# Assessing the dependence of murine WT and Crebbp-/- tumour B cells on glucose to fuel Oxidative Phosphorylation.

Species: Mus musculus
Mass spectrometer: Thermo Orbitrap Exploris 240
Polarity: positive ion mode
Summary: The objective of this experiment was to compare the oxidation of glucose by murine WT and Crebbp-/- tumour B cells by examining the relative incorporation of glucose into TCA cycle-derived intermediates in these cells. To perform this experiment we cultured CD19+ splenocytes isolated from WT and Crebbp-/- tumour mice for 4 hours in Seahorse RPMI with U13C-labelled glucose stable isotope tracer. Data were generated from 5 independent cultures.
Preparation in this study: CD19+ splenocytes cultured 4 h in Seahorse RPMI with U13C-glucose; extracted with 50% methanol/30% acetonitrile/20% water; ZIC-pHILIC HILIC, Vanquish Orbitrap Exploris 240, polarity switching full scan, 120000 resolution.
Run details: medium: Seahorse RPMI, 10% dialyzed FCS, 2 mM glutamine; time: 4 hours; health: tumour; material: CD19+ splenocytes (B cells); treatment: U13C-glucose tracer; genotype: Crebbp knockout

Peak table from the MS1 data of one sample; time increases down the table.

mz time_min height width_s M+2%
314.613 8.43 6.4e4 7 -
215.094 8.44 2.9e5 34 -
472.118 8.44 1.6e5 6 -
425.044 8.44 1.0e5 11 -
500.140 8.44 9.4e4 7 -
380.174 8.44 9.1e4 26 -
386.101 8.44 8.8e4 6 -
206.102 8.44 7.9e4 60 -
431.154 8.44 7.0e4 10 -
225.123 8.44 5.4e4 15 -
302.139 8.44 4.9e4 6 -
88.039 8.46 6.4e5 8 -
137.055 8.46 3.5e5 7 -
340.028 8.46 2.9e5 7 -
116.034 8.46 2.9e5 8 -
213.018 8.46 1.5e5 11 -
438.067 8.46 1.3e5 6 -
383.080 8.46 1.0e5 15 -
505.222 8.46 9.1e4 18 -
212.022 8.46 8.9e4 6 -
305.029 8.48 2.7e5 7 -
289.052 8.48 1.9e5 7 -
74.024 8.48 1.4e5 8 -
345.133 8.48 1.2e5 6 -
311.034 8.48 1.1e5 8 -
422.089 8.48 8.7e4 5 -
516.118 8.48 8.6e4 6 -
163.133 8.48 6.9e4 68 -
331.202 8.48 6.1e4 106 -
226.180 8.48 6.0e4 225 -
364.600 8.48 5.6e4 6 -
312.326 8.48 4.8e4 13 -
182.190 8.49 9.1e4 20 -
258.153 8.49 6.9e4 35 -
108.081 8.49 6.4e4 35 -
110.071 8.49 5.9e4 36 -
333.028 8.49 5.9e4 6 -
308.197 8.49 5.9e4 79 -
117.102 8.49 5.4e4 24 -
178.009 8.51 4.1e5 11 -
